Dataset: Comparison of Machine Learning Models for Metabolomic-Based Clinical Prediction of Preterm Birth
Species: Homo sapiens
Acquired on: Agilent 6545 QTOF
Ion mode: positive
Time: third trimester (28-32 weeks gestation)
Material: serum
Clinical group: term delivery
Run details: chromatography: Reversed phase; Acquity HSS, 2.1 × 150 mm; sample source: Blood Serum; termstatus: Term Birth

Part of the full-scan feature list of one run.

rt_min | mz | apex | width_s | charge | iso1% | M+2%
4.89 | 846.505 | 3.5e3 | 18 | 1 | 44 | -
4.89 | 372.224 | 1.7e3 | 3 | 1 | 29 | -
4.89 | 143.070 | 1.0e3 | 4 | - | - | -
4.89 | 249.079 | 1.0e3 | 3 | - | - | -
4.89 | 753.937 | 9.1e2 | 13 | 1 | 54 | -
4.89 | 360.174 | 4.2e3 | 3 | 2 | 35 | -
4.89 | 457.733 | 1.4e3 | 7 | 2 | 32 | -
4.89 | 140.107 | 9.9e2 | 3 | - | - | -
4.90 | 697.360 | 2.6e3 | 3 | 1 | 27 | -
4.90 | 294.123 | 1.4e3 | 3 | - | - | -
4.90 | 227.088 | 1.2e3 | 5 | - | - | -
4.90 | 525.302 | 1.2e3 | 15 | - | - | -
4.90 | 809.471 | 9.0e2 | 12 | 2 | 80 | -
4.90 | 315.136 | 2.0e3 | 3 | - | - | -
4.91 | 457.232 | 3.4e3 | 7 | - | - | -
4.91 | 594.343 | 1.9e3 | 16 | 1 | 31 | -
4.91 | 182.190 | 1.5e3 | 4 | - | - | -
4.91 | 649.876 | 1.7e3 | 15 | 1 | 33 | -
4.91 | 182.087 | 1.5e3 | 11 | - | - | -
4.91 | 244.123 | 1.1e3 | 9 | - | - | -
4.91 | 167.106 | 1.1e3 | 6 | - | - | -
4.91 | 703.413 | 9.3e2 | 13 | - | - | -
4.92 | 539.310 | 1.6e3 | 11 | - | - | -
4.92 | 483.287 | 1.4e3 | 3 | 1 | 27 | -
4.92 | 281.185 | 1.0e3 | 5 | - | - | -
4.92 | 217.154 | 7.2e3 | 3 | 1 | 12 | -
4.92 | 899.532 | 1.1e3 | 15 | - | - | -
4.93 | 268.151 | 5.7e3 | 3 | - | - | -
4.93 | 292.143 | 1.9e3 | 3 | - | - | -
4.93 | 971.370 | 1.2e3 | 3 | 1 | 49 | -
4.93 | 254.138 | 1.2e3 | 8 | - | - | -
4.93 | 516.826 | 9.4e2 | 13 | 2 | 60 | -
4.93 | 297.093 | 9.2e2 | 4 | - | - | -
4.93 | 199.094 | 3.4e3 | 3 | 1 | 10 | -
4.93 | 236.118 | 1.4e3 | 3 | - | - | -
4.93 | 486.189 | 1.4e3 | 4 | 2 | 52 | -
4.93 | 383.195 | 1.2e3 | 4 | - | - | -
4.93 | 329.185 | 1.1e3 | 3 | 2 | 29 | -
4.93 | 636.371 | 9.3e2 | 17 | - | - | -
4.94 | 340.177 | 7.1e3 | 3 | 2 | 27 | -
4.94 | 657.366 | 3.6e3 | 3 | 1 | 34 | 9
4.94 | 337.699 | 1.2e3 | 4 | 2 | 41 | -
4.95 | 268.107 | 2.5e3 | 3 | - | - | -
4.95 | 238.142 | 1.1e3 | 4 | - | - | -
4.95 | 345.187 | 9.4e2 | 10 | - | - | -
4.95 | 178.086 | 1.7e3 | 3 | - | - | -
4.95 | 132.080 | 9.0e2 | 4 | - | - | -
4.96 | 479.245 | 3.6e3 | 6 | 2 | 42 | -
4.96 | 136.075 | 1.6e3 | 3 | - | - | -
4.96 | 279.181 | 3.4e3 | 3 | 1 | 17 | -
4.96 | 169.086 | 2.6e3 | 4 | - | - | -
4.96 | 191.115 | 2.6e3 | 3 | - | - | -
4.96 | 109.064 | 2.6e3 | 4 | - | - | -
4.96 | 140.094 | 2.5e3 | 3 | - | - | -
4.96 | 183.101 | 2.1e3 | 3 | - | - | -
4.96 | 705.411 | 1.8e3 | 15 | - | - | -
4.96 | 650.380 | 1.5e3 | 16 | - | - | -
4.97 | 476.767 | 9.6e2 | 6 | 2 | 49 | -
4.97 | 263.124 | 2.0e3 | 4 | 1 | 16 | -
4.98 | 379.710 | 9.1e2 | 3 | - | - | -
4.98 | 382.187 | 4.0e3 | 3 | 2 | 34 | -
4.98 | 465.265 | 3.6e3 | 6 | 1 | 26 | -
4.98 | 741.386 | 1.1e3 | 4 | 1 | 44 | -
4.98 | 184.133 | 1.0e3 | 4 | - | - | -
4.99 | 211.131 | 1.4e3 | 4 | - | - | -
4.99 | 213.146 | 1.2e3 | 3 | - | - | -
5.00 | 196.094 | 1.4e3 | 5 | - | - | -
5.00 | 337.109 | 2.7e3 | 3 | - | - | -
5.01 | 207.098 | 5.5e3 | 6 | - | - | -
5.01 | 705.912 | 1.6e3 | 14 | - | - | -
5.01 | 213.110 | 1.1e3 | 6 | - | - | -
5.01 | 231.122 | 2.5e3 | 4 | 1 | 13 | -
5.01 | 760.944 | 1.9e3 | 13 | 1 | 45 | -
5.01 | 284.138 | 1.3e3 | 3 | - | - | -
5.01 | 164.557 | 1.3e3 | 4 | - | - | -
5.01 | 347.167 | 9.7e2 | 4 | - | - | -
5.01 | 204.104 | 9.5e2 | 4 | - | - | -
5.02 | 310.154 | 3.6e3 | 4 | - | - | -
5.02 | 501.258 | 3.5e3 | 6 | 2 | 47 | -
5.02 | 175.073 | 1.9e3 | 3 | - | - | -
5.02 | 701.391 | 1.8e3 | 3 | 1 | 34 | -
5.03 | 362.190 | 6.6e3 | 3 | 2 | 28 | -
5.03 | 816.480 | 2.0e3 | 14 | 1 | 55 | -
5.03 | 761.447 | 1.9e3 | 14 | 1 | 26 | -
5.03 | 372.224 | 1.2e3 | 3 | - | - | -
5.03 | 928.549 | 1.1e3 | 16 | - | - | -
5.03 | 359.712 | 1.6e3 | 3 | 2 | 43 | -
5.03 | 351.199 | 1.0e3 | 3 | - | - | -
5.04 | 279.119 | 1.9e3 | 5 | 1 | 16 | -
5.05 | 111.080 | 5.1e3 | 4 | 1 | 9 | -
5.05 | 153.090 | 2.6e3 | 8 | - | - | -
5.05 | 282.159 | 2.0e3 | 9 | - | - | -
5.05 | 221.078 | 1.3e3 | 8 | - | - | -
5.05 | 171.101 | 1.2e3 | 9 | - | - | -
5.05 | 361.182 | 2.9e3 | 8 | - | - | -
5.05 | 872.013 | 1.8e3 | 12 | 2 | 100 | -
5.05 | 165.089 | 1.2e3 | 8 | - | - | -
5.05 | 95.086 | 1.2e3 | 4 | - | - | -
5.05 | 257.099 | 1.0e3 | 4 | - | - | -
5.06 | 181.084 | 4.1e3 | 3 | - | - | -
5.06 | 210.110 | 2.2e3 | 4 | - | - | -
5.06 | 114.091 | 1.7e3 | 4 | - | - | -
5.06 | 816.980 | 1.6e3 | 14 | - | - | -
5.06 | 219.099 | 1.1e3 | 4 | - | - | -
5.07 | 928.048 | 1.7e3 | 12 | - | - | -
5.07 | 404.200 | 2.7e3 | 3 | 2 | 37 | -
5.08 | 199.094 | 6.6e3 | 3 | 1 | 12 | -
5.08 | 401.176 | 1.8e3 | 4 | - | - | -
5.08 | 188.070 | 1.2e3 | 4 | - | - | -
5.08 | 386.273 | 8.9e2 | 8 | - | - | -
5.08 | 927.547 | 1.6e3 | 14 | - | - | -
5.08 | 244.107 | 1.5e3 | 4 | 1 | 27 | -
5.08 | 294.159 | 1.2e3 | 4 | - | - | -
5.09 | 221.114 | 5.7e3 | 4 | 1 | 13 | -
5.09 | 177.089 | 2.9e3 | 3 | - | - | -
5.09 | 317.156 | 3.0e3 | 3 | 1 | 14 | -
5.09 | 523.271 | 2.9e3 | 6 | 2 | 48 | -
5.09 | 167.593 | 1.7e3 | 5 | 2 | 21 | -
5.09 | 359.166 | 1.3e3 | 5 | 1 | 27 | -
5.09 | 83.085 | 1.0e3 | 6 | - | - | -
5.09 | 873.015 | 9.0e2 | 12 | - | - | -
5.10 | 279.083 | 1.9e3 | 3 | - | - | -
5.11 | 124.557 | 4.5e3 | 6 | - | - | -
5.11 | 104.044 | 3.2e3 | 7 | - | - | -
5.11 | 983.080 | 1.3e3 | 12 | 2 | 110 | -
5.11 | 208.619 | 1.1e3 | 5 | - | - | -
5.11 | 145.070 | 5.0e3 | 6 | - | - | -
5.11 | 239.090 | 4.5e3 | 5 | 1 | 12 | -
5.11 | 509.291 | 2.0e3 | 6 | 1 | 25 | -
5.11 | 745.417 | 8.7e2 | 3 | 1 | 44 | -
5.12 | 384.203 | 4.4e3 | 3 | 2 | 32 | -
5.12 | 212.059 | 3.8e3 | 6 | - | - | -
5.12 | 150.089 | 3.2e3 | 12 | - | - | -
5.12 | 381.725 | 1.4e3 | 3 | 2 | 36 | -
5.12 | 213.146 | 1.5e3 | 4 | - | - | -
5.13 | 984.082 | 9.4e2 | 13 | - | - | -
5.14 | 287.145 | 4.8e3 | 13 | - | - | -
5.14 | 207.062 | 4.3e3 | 3 | 1 | 14 | -
5.14 | 545.284 | 2.6e3 | 6 | 2 | 58 | -
5.14 | 353.104 | 1.5e3 | 3 | - | - | -
5.14 | 228.120 | 1.2e3 | 3 | - | - | -
5.15 | 426.213 | 1.7e3 | 3 | 2 | 39 | -
5.15 | 483.292 | 9.5e2 | 3 | - | - | -
5.15 | 233.114 | 9.1e2 | 8 | - | - | -
5.16 | 542.806 | 1.0e3 | 5 | 2 | 50 | -
5.16 | 232.985 | 5.0e3 | 9 | 1 | 9 | -
5.16 | 267.994 | 1.7e3 | 9 | - | - | -
5.16 | 167.070 | 1.1e3 | 4 | - | - | -
5.16 | 663.265 | 9.8e2 | 4 | 2 | 80 | -
5.16 | 682.238 | 9.5e2 | 3 | 2 | 62 | -
5.17 | 157.133 | 7.0e3 | 3 | 1 | 7 | -
5.17 | 247.093 | 1.5e3 | 7 | - | - | -
5.18 | 256.165 | 1.8e3 | 3 | - | - | -
5.18 | 269.099 | 5.9e3 | 3 | 1 | 12 | -
5.19 | 291.111 | 3.8e3 | 12 | 1 | 15 | -
5.19 | 249.109 | 2.6e3 | 6 | 1 | 15 | -
5.19 | 313.125 | 1.4e3 | 4 | - | - | -
5.20 | 165.102 | 5.6e3 | 3 | 1 | 8 | -
5.20 | 164.104 | 5.1e3 | 3 | - | - | -
5.20 | 187.084 | 5.0e3 | 3 | - | - | -
5.20 | 406.215 | 3.5e3 | 3 | 2 | 38 | -
5.20 | 131.085 | 1.4e3 | 3 | - | - | -
5.20 | 403.738 | 9.1e2 | 4 | 2 | 54 | -
5.21 | 240.120 | 5.5e3 | 3 | - | - | -
5.21 | 567.297 | 2.5e3 | 5 | 2 | 51 | -
5.21 | 224.125 | 2.3e3 | 3 | - | - | -
5.21 | 249.078 | 1.7e3 | 3 | - | - | -
5.21 | 222.110 | 1.0e3 | 4 | - | - | -
5.21 | 267.156 | 3.6e3 | 3 | 1 | 18 | -
5.21 | 405.208 | 2.6e3 | 7 | - | - | -
5.22 | 188.084 | 1.6e3 | 3 | - | - | -
5.22 | 553.318 | 1.4e3 | 5 | 1 | 27 | -
5.22 | 263.124 | 1.5e3 | 3 | - | - | -
5.22 | 135.044 | 1.4e3 | 3 | - | - | -
5.23 | 282.159 | 2.9e3 | 3 | - | - | -
5.23 | 194.117 | 5.7e3 | 3 | 1 | 14 | -
5.23 | 167.106 | 2.1e3 | 4 | - | - | -
5.23 | 249.132 | 1.2e3 | 3 | - | - | -
5.23 | 448.227 | 1.1e3 | 3 | 2 | 34 | -
5.23 | 134.096 | 1.1e3 | 3 | - | - | -
5.23 | 430.299 | 9.8e2 | 7 | - | - | -
5.24 | 208.130 | 1.9e3 | 4 | - | - | -
5.24 | 282.123 | 2.1e3 | 3 | - | - | -
5.24 | 173.080 | 2.0e3 | 4 | - | - | -
5.25 | 123.057 | 2.4e3 | 11 | - | - | -
5.25 | 455.187 | 2.0e3 | 3 | 1 | 17 | -
5.26 | 255.120 | 5.2e3 | 7 | 1 | 16 | -
5.26 | 316.172 | 2.4e3 | 5 | - | - | -
5.26 | 148.543 | 1.3e3 | 4 | - | - | -
5.26 | 130.123 | 3.7e3 | 3 | - | - | -
5.26 | 207.158 | 3.5e3 | 11 | 1 | 14 | -
5.26 | 403.192 | 1.7e3 | 4 | 1 | 21 | -
5.26 | 725.743 | 1.1e3 | 4 | 2 | 76 | -
5.26 | 491.490 | 9.5e2 | 4 | 3 | 80 | -
5.27 | 243.120 | 5.0e3 | 5 | 1 | 10 | -
5.27 | 589.310 | 2.0e3 | 5 | 2 | 60 | -
5.27 | 731.757 | 1.6e3 | 4 | 2 | 71 | -
5.27 | 312.143 | 1.2e3 | 5 | - | - | -
5.27 | 283.114 | 2.7e3 | 5 | 1 | 14 | -
5.27 | 428.229 | 2.1e3 | 4 | 2 | 37 | -
